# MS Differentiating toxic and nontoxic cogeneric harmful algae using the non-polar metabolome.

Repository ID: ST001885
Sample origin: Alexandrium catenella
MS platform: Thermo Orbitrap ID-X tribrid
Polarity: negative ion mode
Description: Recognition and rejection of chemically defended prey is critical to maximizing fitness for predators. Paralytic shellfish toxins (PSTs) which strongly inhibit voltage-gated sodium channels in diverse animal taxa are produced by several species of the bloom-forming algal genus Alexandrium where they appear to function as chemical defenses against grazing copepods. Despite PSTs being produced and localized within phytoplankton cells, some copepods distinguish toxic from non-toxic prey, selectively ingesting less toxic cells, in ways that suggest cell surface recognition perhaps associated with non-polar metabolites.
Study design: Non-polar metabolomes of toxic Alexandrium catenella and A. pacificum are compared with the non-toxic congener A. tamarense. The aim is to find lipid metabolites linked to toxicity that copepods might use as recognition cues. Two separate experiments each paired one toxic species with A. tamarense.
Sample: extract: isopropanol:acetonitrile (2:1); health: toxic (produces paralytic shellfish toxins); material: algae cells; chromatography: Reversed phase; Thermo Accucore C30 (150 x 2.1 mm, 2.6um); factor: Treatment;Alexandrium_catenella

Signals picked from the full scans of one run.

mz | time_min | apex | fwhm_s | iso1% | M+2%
180.973 | 8.53 | 3.6e5 | 42 | - | -
294.982 | 8.53 | 7.2e4 | 17 | - | -
1366.980 | 8.53 | 6.9e4 | 155 | - | -
473.005 | 8.54 | 1.2e5 | 145 | - | -
351.008 | 8.56 | 7.6e4 | 6 | - | -
455.014 | 8.57 | 1.5e5 | 150 | - | -
615.044 | 8.57 | 7.7e4 | 127 | - | -
811.464 | 8.57 | 7.2e4 | 6 | - | -
520.911 | 8.58 | 9.3e4 | 4 | - | -
549.018 | 8.58 | 8.2e4 | 15 | - | -
383.014 | 8.58 | 7.9e4 | 25 | - | -
218.989 | 8.62 | 8.8e4 | 28 | - | -
1182.880 | 8.63 | 6.9e4 | 4 | - | -
547.022 | 8.64 | 9.4e4 | 96 | - | -
244.986 | 8.65 | 9.7e4 | 8 | - | -
433.012 | 8.66 | 9.9e4 | 137 | - | -
351.008 | 8.66 | 8.3e4 | 7 | - | -
308.998 | 8.67 | 1.6e5 | 133 | - | -
401.042 | 8.67 | 7.0e4 | 72 | - | -
355.019 | 8.68 | 1.6e5 | 149 | - | -
565.047 | 8.68 | 8.9e4 | 84 | - | -
501.036 | 8.69 | 1.1e5 | 111 | - | -
397.889 | 8.69 | 9.2e4 | 22 | - | -
369.035 | 8.69 | 8.4e4 | 67 | - | -
501.000 | 8.69 | 7.9e4 | 85 | - | -
401.005 | 8.70 | 8.4e4 | 20 | - | -
565.011 | 8.72 | 8.7e4 | 105 | - | -
1465.970 | 8.76 | 2.6e5 | 241 | - | -
158.975 | 8.78 | 9.0e4 | 7 | - | -
374.906 | 8.79 | 9.5e4 | 3 | - | -
316.948 | 8.79 | 4.1e5 | 20 | - | -
452.923 | 8.79 | 3.5e5 | 4 | - | -
384.935 | 8.79 | 3.2e5 | 6 | - | -
520.911 | 8.79 | 1.9e5 | 3 | - | -
588.897 | 8.79 | 7.9e4 | 4 | - | -
238.932 | 8.79 | 7.0e4 | 4 | - | -
318.982 | 8.79 | 6.8e4 | 35 | - | -
403.001 | 8.80 | 8.4e4 | 91 | - | -
378.918 | 8.80 | 7.0e4 | 6 | - | -
204.989 | 8.82 | 1.1e5 | 79 | - | -
250.995 | 8.82 | 1.0e5 | 127 | - | -
259.002 | 8.83 | 1.6e5 | 107 | - | -
405.071 | 8.83 | 1.1e5 | 12 | - | -
337.029 | 8.83 | 9.7e4 | 119 | - | -
326.988 | 8.83 | 9.5e4 | 59 | - | -
368.999 | 8.83 | 9.1e4 | 59 | - | -
447.028 | 8.83 | 8.9e4 | 68 | - | -
345.104 | 8.84 | 4.2e5 | 10 | 11 | -
341.004 | 8.84 | 1.8e5 | 157 | - | -
904.770 | 8.84 | 9.8e4 | 7 | 38 | -
303.057 | 8.84 | 9.5e4 | 9 | - | -
300.098 | 8.84 | 9.0e4 | 9 | - | -
300.102 | 8.84 | 8.2e4 | 11 | - | -
903.766 | 8.87 | 1.8e5 | 7 | - | -
257.052 | 8.91 | 2.7e5 | 9 | - | -
877.750 | 8.92 | 8.5e4 | 5 | 58 | -
401.005 | 8.93 | 8.0e4 | 3 | - | -
1566.967 | 8.93 | 7.4e4 | 154 | - | -
597.017 | 8.94 | 9.2e4 | 162 | - | -
194.989 | 8.94 | 8.6e4 | 101 | - | -
386.989 | 8.94 | 7.8e4 | 93 | - | -
356.998 | 8.94 | 7.6e4 | 6 | - | -
579.027 | 8.95 | 9.9e4 | 120 | - | -
449.023 | 8.95 | 9.3e4 | 52 | - | -
262.995 | 8.95 | 8.3e4 | 14 | - | -
383.014 | 8.95 | 7.2e4 | 7 | - | -
401.005 | 8.96 | 7.9e4 | 9 | - | -
351.008 | 8.96 | 7.7e4 | 10 | - | -
490.995 | 8.98 | 7.5e4 | 60 | - | -
344.979 | 8.98 | 7.2e4 | 62 | - | -
316.948 | 8.99 | 4.3e5 | 27 | - | -
374.906 | 8.99 | 1.5e5 | 8 | - | -
587.013 | 9.00 | 9.3e4 | 76 | - | -
1765.952 | 9.02 | 9.2e4 | 78 | - | -
563.032 | 9.03 | 7.9e4 | 17 | - | -
711.027 | 9.04 | 7.8e4 | 15 | - | -
646.856 | 9.04 | 7.6e4 | 6 | - | -
385.010 | 9.05 | 8.7e4 | 85 | - | -
669.017 | 9.05 | 6.8e4 | 96 | - | -
238.932 | 9.07 | 9.6e4 | 20 | - | -
417.017 | 9.08 | 9.7e4 | 80 | - | -
483.045 | 9.08 | 7.1e4 | 127 | - | -
341.145 | 9.09 | 8.4e4 | 39 | - | -
383.014 | 9.09 | 8.3e4 | 7 | - | -
505.011 | 9.10 | 1.2e5 | 148 | - | -
569.022 | 9.10 | 1.0e5 | 170 | - | -
218.989 | 9.10 | 9.1e4 | 90 | - | -
356.998 | 9.12 | 7.6e4 | 9 | - | -
440.998 | 9.14 | 9.7e4 | 97 | - | -
306.919 | 9.15 | 1.1e5 | 19 | - | -
351.008 | 9.15 | 1.0e5 | 8 | - | -
262.995 | 9.15 | 7.6e4 | 5 | - | -
320.998 | 9.16 | 8.6e4 | 48 | - | -
555.007 | 9.16 | 7.7e4 | 124 | - | -
701.023 | 9.16 | 7.2e4 | 47 | - | -
336.993 | 9.17 | 7.8e4 | 18 | - | -
1466.973 | 9.17 | 7.7e4 | 164 | - | -
559.020 | 9.18 | 7.8e4 | 81 | - | -
520.911 | 9.19 | 3.9e5 | 17 | 11 | -
588.897 | 9.19 | 2.5e5 | 8 | 16 | -
510.882 | 9.19 | 1.6e5 | 7 | - | -
158.975 | 9.19 | 1.5e5 | 17 | - | -
515.016 | 9.19 | 8.7e4 | 133 | - | -
180.989 | 9.19 | 7.5e4 | 136 | - | -
335.013 | 9.19 | 7.2e4 | 40 | - | -
656.885 | 9.19 | 1.4e5 | 7 | - | -
646.856 | 9.19 | 9.2e4 | 7 | - | -
724.872 | 9.19 | 9.1e4 | 6 | - | -
499.021 | 9.19 | 7.7e4 | 90 | - | -
238.995 | 9.19 | 7.2e4 | 85 | - | -
578.868 | 9.21 | 1.2e5 | 6 | - | -
485.005 | 9.22 | 7.3e4 | 74 | - | -
442.894 | 9.23 | 1.7e5 | 10 | - | -
435.007 | 9.23 | 9.1e4 | 127 | - | -
351.008 | 9.23 | 8.5e4 | 4 | - | -
353.004 | 9.24 | 9.8e4 | 96 | - | -
339.008 | 9.25 | 7.9e4 | 10 | - | -
368.999 | 9.25 | 7.5e4 | 11 | - | -
358.994 | 9.26 | 1.3e5 | 119 | - | -
451.039 | 9.26 | 1.0e5 | 59 | - | -
242.987 | 9.26 | 8.7e4 | 88 | - | -
537.018 | 9.27 | 1.1e5 | 120 | - | -
479.091 | 9.28 | 9.8e4 | 9 | - | -
257.052 | 9.29 | 1.9e5 | 6 | - | -
300.098 | 9.29 | 6.9e4 | 8 | - | -
345.104 | 9.30 | 2.8e5 | 7 | - | -
363.024 | 9.30 | 8.4e4 | 7 | - | -
593.042 | 9.30 | 7.0e4 | 77 | - | -
423.007 | 9.31 | 1.5e5 | 159 | - | -
192.989 | 9.31 | 1.1e5 | 178 | - | -
467.014 | 9.31 | 9.1e4 | 75 | - | -
533.043 | 9.31 | 9.0e4 | 87 | - | -
629.024 | 9.31 | 7.8e4 | 50 | - | -
351.008 | 9.32 | 9.4e4 | 2 | - | -
303.057 | 9.32 | 7.9e4 | 7 | - | -
376.985 | 9.33 | 9.6e4 | 86 | - | -
515.052 | 9.33 | 8.0e4 | 89 | - | -
697.048 | 9.33 | 7.4e4 | 86 | - | -
170.987 | 9.36 | 7.5e4 | 38 | - | -
663.026 | 9.36 | 7.1e4 | 49 | - | -
413.005 | 9.37 | 7.7e4 | 41 | - | -
401.005 | 9.39 | 9.0e4 | 18 | - | -
487.020 | 9.41 | 1.6e5 | 144 | - | -
619.020 | 9.41 | 1.0e5 | 174 | - | -
679.057 | 9.41 | 7.4e4 | 93 | - | -
365.004 | 9.41 | 7.3e4 | 116 | - | -
601.029 | 9.42 | 1.1e5 | 180 | - | -
351.008 | 9.43 | 8.9e4 | 16 | - | -
523.002 | 9.43 | 8.5e4 | 13 | - | -
356.998 | 9.43 | 7.6e4 | 12 | - | -
391.001 | 9.44 | 1.5e5 | 171 | - | -
593.082 | 9.44 | 1.4e5 | 14 | - | -
517.011 | 9.44 | 7.6e4 | 54 | - | -
373.010 | 9.45 | 1.8e5 | 158 | - | -
408.992 | 9.45 | 1.1e5 | 66 | - | -
452.998 | 9.45 | 8.8e4 | 35 | - | -
431.012 | 9.45 | 8.6e4 | 36 | - | -
583.002 | 9.45 | 8.3e4 | 50 | - | -
497.025 | 9.45 | 8.1e4 | 62 | - | -
665.042 | 9.45 | 8.0e4 | 140 | - | -
479.034 | 9.45 | 6.8e4 | 82 | - | -
173.435 | 9.45 | 7.7e4 | 24 | - | -
401.005 | 9.45 | 6.9e4 | 5 | - | -
519.027 | 9.46 | 1.1e5 | 163 | - | -
418.996 | 9.46 | 8.9e4 | 69 | - | -
561.036 | 9.46 | 8.2e4 | 107 | - | -
315.007 | 9.47 | 8.4e4 | 47 | - | -
331.002 | 9.47 | 6.9e4 | 17 | - | -
551.037 | 9.48 | 1.3e5 | 17 | - | -
368.999 | 9.48 | 8.9e4 | 9 | - | -
599.013 | 9.48 | 7.1e4 | 41 | - | -
220.984 | 9.51 | 7.5e4 | 74 | - | -
437.043 | 9.52 | 8.9e4 | 7 | - | -
661.030 | 9.52 | 7.0e4 | 145 | - | -
336.993 | 9.54 | 7.4e4 | 40 | - | -
231.932 | 9.55 | 7.1e4 | 32 | - | -
368.999 | 9.61 | 8.2e4 | 11 | - | -
715.039 | 9.62 | 8.1e4 | 93 | - | -
262.995 | 9.63 | 7.1e4 | 19 | - | -
370.994 | 9.64 | 8.0e4 | 52 | - | -
675.046 | 9.64 | 7.0e4 | 56 | - | -
351.008 | 9.65 | 8.4e4 | 15 | - | -
1665.958 | 9.66 | 1.5e5 | 198 | - | -
283.001 | 9.66 | 9.1e4 | 127 | - | -
651.026 | 9.66 | 8.3e4 | 94 | - | -
527.016 | 9.66 | 7.3e4 | 72 | - | -
551.037 | 9.67 | 1.2e5 | 14 | 43 | -
583.038 | 9.67 | 1.0e5 | 123 | - | -
401.005 | 9.68 | 8.6e4 | 24 | - | -
683.032 | 9.68 | 7.9e4 | 79 | - | -
493.030 | 9.68 | 7.2e4 | 23 | - | -
643.039 | 9.72 | 7.4e4 | 136 | - | -
332.998 | 9.73 | 1.1e5 | 98 | - | -
295.001 | 9.73 | 7.2e4 | 37 | - | -
637.010 | 9.74 | 6.9e4 | 127 | - | -
197.963 | 9.76 | 7.6e4 | 35 | - | -
533.006 | 9.77 | 8.9e4 | 105 | - | -
451.002 | 9.78 | 9.6e4 | 151 | - | -
581.022 | 9.79 | 8.9e4 | 42 | - | -
479.014 | 9.79 | 6.8e4 | 47 | - | -
368.999 | 9.81 | 7.1e4 | 36 | - | -
633.036 | 9.83 | 9.2e4 | 147 | - | -
356.998 | 9.84 | 7.2e4 | 13 | - | -
351.008 | 9.89 | 8.3e4 | 3 | - | -
430.996 | 9.89 | 6.9e4 | 125 | - | -
531.027 | 9.91 | 7.6e4 | 36 | - | -
397.010 | 9.91 | 7.2e4 | 178 | - | -
173.435 | 9.91 | 7.2e4 | 32 | - | -
615.008 | 9.91 | 7.0e4 | 116 | - | -
351.008 | 9.94 | 7.9e4 | 6 | - | -
733.029 | 10.02 | 7.2e4 | 58 | - | -
350.988 | 10.03 | 9.0e4 | 46 | - | -
351.008 | 10.05 | 7.2e4 | 5 | - | -
647.014 | 10.07 | 7.3e4 | 35 | - | -
401.005 | 10.08 | 6.8e4 | 9 | - | -
401.005 | 10.13 | 7.2e4 | 36 | - | -
351.008 | 10.19 | 6.8e4 | 22 | - | -
695.032 | 10.20 | 7.0e4 | 80 | - | -
447.008 | 10.32 | 7.4e4 | 36 | - | -
625.110 | 10.37 | 8.8e4 | 96 | - | -
617.024 | 10.39 | 6.8e4 | 91 | - | -
743.033 | 10.47 | 8.1e4 | 18 | - | -
657.075 | 10.50 | 9.0e4 | 110 | - | -
306.919 | 10.60 | 1.7e5 | 97 | - | -
774.799 | 10.66 | 8.4e4 | 80 | - | -
368.999 | 10.66 | 7.7e4 | 13 | - | -
173.436 | 10.69 | 7.2e4 | 16 | - | -
500.853 | 10.74 | 9.3e4 | 55 | - | -
706.812 | 10.85 | 9.4e4 | 41 | - | -
716.841 | 10.86 | 1.1e5 | 85 | - | -
638.824 | 10.86 | 8.7e4 | 66 | - | -
464.998 | 10.86 | 7.0e4 | 12 | - | -
248.961 | 10.87 | 4.4e5 | 17 | - | -
714.844 | 10.87 | 3.4e5 | 87 | - | -
661.068 | 10.87 | 8.1e4 | 84 | - | -
643.059 | 10.91 | 7.2e4 | 105 | - | -
636.827 | 10.98 | 1.3e5 | 93 | - | -
444.891 | 10.98 | 1.2e5 | 56 | - | -
595.082 | 11.04 | 9.2e4 | 55 | - | -
842.787 | 11.07 | 7.5e4 | 55 | - | -
374.906 | 11.09 | 2.0e5 | 105 | - | -
580.865 | 11.11 | 1.2e5 | 83 | - | -
432.865 | 11.11 | 7.0e4 | 111 | - | -
648.853 | 11.17 | 1.2e5 | 39 | - | -
512.879 | 11.18 | 1.2e5 | 95 | - | -
570.837 | 11.20 | 8.4e4 | 15 | - | -
568.839 | 11.22 | 1.2e5 | 96 | - | -
611.095 | 11.24 | 8.1e4 | 66 | - | -
976.765 | 11.24 | 7.3e4 | 24 | - | -
631.040 | 11.27 | 9.1e4 | 49 | - | -
852.816 | 11.29 | 7.3e4 | 52 | - | -
784.828 | 11.30 | 8.6e4 | 22 | - | -
623.113 | 11.31 | 9.2e4 | 55 | - | -
510.882 | 11.32 | 3.0e5 | 103 | - | -
840.790 | 11.34 | 1.1e5 | 71 | - | -
659.071 | 11.35 | 8.7e4 | 120 | - | -
772.802 | 11.36 | 1.1e5 | 87 | - | -
238.932 | 11.38 | 1.1e5 | 105 | - | -
704.815 | 11.43 | 1.4e5 | 87 | - | -
609.098 | 11.43 | 8.6e4 | 19 | - | -
597.079 | 11.43 | 8.0e4 | 23 | - | -
581.526 | 11.47 | 6.9e4 | 75 | - | -
605.887 | 11.47 | 6.9e4 | 52 | - | -
645.056 | 11.51 | 9.6e4 | 117 | - | -
442.894 | 11.53 | 2.8e5 | 107 | - | -
629.043 | 11.55 | 7.7e4 | 16 | - | -
376.903 | 11.55 | 7.2e4 | 39 | - | -
908.777 | 11.56 | 8.7e4 | 46 | - | -
646.856 | 11.57 | 3.7e5 | 92 | - | -
578.868 | 11.60 | 3.9e5 | 95 | - | -
173.435 | 11.60 | 7.5e4 | 18 | - | -
850.819 | 11.68 | 2.6e5 | 69 | 16 | -
782.831 | 11.69 | 3.0e5 | 83 | - | -
918.806 | 11.69 | 1.7e5 | 62 | - | -
1122.769 | 11.69 | 7.2e4 | 10 | - | -
986.794 | 11.70 | 1.0e5 | 39 | - | -
531.027 | 11.70 | 7.2e4 | 13 | - | -
753.852 | 11.71 | 1.0e5 | 8 | - | -
719.858 | 11.71 | 9.2e4 | 8 | - | -
451.002 | 11.71 | 7.9e4 | 14 | - | -
1127.783 | 11.71 | 7.1e4 | 6 | - | -
487.020 | 11.72 | 1.3e5 | 8 | - | -
465.018 | 11.72 | 9.5e4 | 9 | - | -
268.986 | 11.72 | 9.4e4 | 26 | - | -
401.005 | 11.72 | 8.7e4 | 11 | - | -
889.827 | 11.72 | 8.3e4 | 6 | - | -
368.999 | 11.72 | 7.6e4 | 17 | - | -
408.991 | 11.72 | 6.8e4 | 10 | - | -
787.846 | 11.73 | 1.3e5 | 5 | - | -
455.014 | 11.73 | 1.3e5 | 8 | - | -
259.002 | 11.73 | 1.3e5 | 11 | - | -
685.864 | 11.73 | 8.8e4 | 6 | - | -
622.891 | 11.73 | 8.8e4 | 5 | - | -
1054.781 | 11.73 | 8.2e4 | 29 | - | -
821.839 | 11.73 | 8.1e4 | 8 | - | -
1059.796 | 11.73 | 7.7e4 | 4 | - | -
415.021 | 11.73 | 7.5e4 | 9 | - | -
356.998 | 11.73 | 7.1e4 | 5 | - | -
373.010 | 11.74 | 2.1e5 | 8 | - | -
437.023 | 11.74 | 1.8e5 | 6 | - | -
423.007 | 11.74 | 1.5e5 | 8 | - | -
469.030 | 11.74 | 1.4e5 | 8 | - | -
355.019 | 11.74 | 1.4e5 | 10 | - | -
811.464 | 11.74 | 1.4e5 | 5 | - | -
505.011 | 11.74 | 1.2e5 | 7 | - | -
473.005 | 11.74 | 1.1e5 | 6 | - | -
501.036 | 11.74 | 1.1e5 | 8 | - | -
276.992 | 11.74 | 1.1e5 | 8 | - | -
519.027 | 11.74 | 1.0e5 | 6 | - | -
387.026 | 11.74 | 9.6e4 | 9 | - | -
218.989 | 11.74 | 9.5e4 | 52 | - | -
483.009 | 11.74 | 9.4e4 | 9 | - | -
226.995 | 11.74 | 9.3e4 | 13 | - | -
451.039 | 11.74 | 9.1e4 | 9 | - | -
433.012 | 11.74 | 8.7e4 | 9 | - | -
561.036 | 11.74 | 8.5e4 | 8 | - | -
337.029 | 11.74 | 7.9e4 | 12 | - | -
385.939 | 11.74 | 7.2e4 | 8 | - | -
549.018 | 11.74 | 7.1e4 | 15 | - | -
533.043 | 11.74 | 7.0e4 | 11 | - | -
547.059 | 11.74 | 6.8e4 | 7 | - | -
1064.810 | 11.75 | 3.3e5 | 7 | 20 | -
1132.798 | 11.75 | 3.1e5 | 5 | 21 | -
826.854 | 11.75 | 2.7e5 | 6 | - | -
299.099 | 11.75 | 2.0e5 | 8 | - | -
405.017 | 11.75 | 1.4e5 | 8 | - | -
323.013 | 11.75 | 1.4e5 | 13 | - | -
308.998 | 11.75 | 1.2e5 | 10 | - | -
855.833 | 11.75 | 1.2e5 | 8 | - | -
173.436 | 11.75 | 1.0e5 | 13 | - | -
808.834 | 11.75 | 9.6e4 | 8 | - | -
923.821 | 11.75 | 9.6e4 | 6 | - | -
725.374 | 11.75 | 8.6e4 | 6 | - | -
200.998 | 11.75 | 8.5e4 | 7 | - | -
991.809 | 11.75 | 8.1e4 | 7 | - | -
1161.777 | 11.75 | 7.9e4 | 4 | - | -
651.870 | 11.75 | 7.8e4 | 17 | - | -
861.349 | 11.75 | 7.8e4 | 4 | 168 | -
691.380 | 11.75 | 7.8e4 | 7 | - | -
523.002 | 11.75 | 7.4e4 | 5 | - | -
383.014 | 11.75 | 7.3e4 | 11 | - | -
1093.790 | 11.75 | 7.1e4 | 6 | - | -
996.823 | 11.76 | 4.3e5 | 6 | 24 | -
690.879 | 11.76 | 2.3e5 | 6 | - | -
894.841 | 11.76 | 1.8e5 | 6 | - | -
962.829 | 11.76 | 1.7e5 | 6 | - | -
1200.786 | 11.76 | 1.5e5 | 7 | - | -
1030.817 | 11.76 | 1.4e5 | 4 | - | -
1098.804 | 11.76 | 1.3e5 | 5 | - | -
1268.773 | 11.76 | 1.3e5 | 5 | - | -
1234.779 | 11.76 | 1.2e5 | 4 | - | -
1336.760 | 11.76 | 1.0e5 | 4 | - | -
604.871 | 11.76 | 8.6e4 | 8 | - | -
351.008 | 11.76 | 8.3e4 | 4 | - | -
1472.734 | 11.76 | 7.6e4 | 4 | - | -
1404.747 | 11.76 | 7.4e4 | 4 | - | -
957.815 | 11.76 | 7.0e4 | 7 | 70 | -
758.866 | 11.76 | 2.9e5 | 6 | - | -
1166.792 | 11.76 | 1.2e5 | 4 | - | -
963.330 | 11.76 | 7.7e4 | 4 | - | -
1302.767 | 11.76 | 7.7e4 | 4 | - | -
827.356 | 11.76 | 7.4e4 | 6 | - | -
233.005 | 11.76 | 7.3e4 | 14 | - | -
536.885 | 11.76 | 7.2e4 | 19 | - | -
895.343 | 11.76 | 6.9e4 | 6 | - | -
180.973 | 11.77 | 2.6e5 | 9 | - | -
759.368 | 11.77 | 1.1e5 | 4 | - | -
793.362 | 11.77 | 9.4e4 | 5 | - | -
740.847 | 11.77 | 8.7e4 | 10 | - | -
672.859 | 11.77 | 7.8e4 | 8 | - | -
351.008 | 11.79 | 7.3e4 | 5 | - | -
194.989 | 11.80 | 8.1e4 | 11 | - | -
730.829 | 11.82 | 7.8e4 | 4 | - | -
934.792 | 11.82 | 7.7e4 | 3 | - | -
798.817 | 11.82 | 7.3e4 | 4 | - | -
594.854 | 11.83 | 9.6e4 | 4 | - | -
662.841 | 11.83 | 7.8e4 | 3 | - | -
526.868 | 11.84 | 1.1e5 | 3 | - | -
458.880 | 11.84 | 9.5e4 | 4 | - | -
390.892 | 11.84 | 9.0e4 | 4 | - | -
254.917 | 11.85 | 8.2e4 | 7 | - | -
322.904 | 11.85 | 6.9e4 | 6 | - | -
159.975 | 11.86 | 6.9e4 | 10 | - | -
765.483 | 11.88 | 6.9e4 | 2 | - | -
811.464 | 11.93 | 2.1e5 | 3 | - | -
1003.564 | 11.93 | 1.2e5 | 3 | 53 | 24
975.533 | 11.93 | 1.1e5 | 3 | 68 | 20
606.365 | 11.93 | 1.1e5 | 6 | 45 | -
590.446 | 11.93 | 1.0e5 | 3 | - | -
844.595 | 11.93 | 1.0e5 | 5 | 62 | -
816.564 | 11.93 | 8.9e4 | 3 | - | -
257.820 | 11.96 | 1.0e5 | 3 | - | -
215.869 | 11.97 | 2.6e5 | 2 | - | -
217.866 | 11.97 | 1.9e5 | 2 | - | -
162.839 | 11.97 | 1.9e5 | 3 | - | -
205.840 | 11.97 | 1.8e5 | 2 | - | -
207.837 | 11.97 | 1.6e5 | 2 | - | -
225.897 | 11.97 | 1.5e5 | 3 | - | -
160.842 | 11.97 | 1.5e5 | 3 | - | -
235.926 | 11.97 | 1.5e5 | 3 | - | -
197.808 | 11.97 | 1.2e5 | 2 | - | -
219.846 | 11.97 | 1.1e5 | 3 | - | -
349.944 | 11.97 | 9.3e4 | 2 | - | -
195.811 | 11.97 | 9.0e4 | 4 | - | -
255.823 | 11.97 | 8.6e4 | 3 | - | -
190.928 | 11.97 | 8.0e4 | 3 | - | -
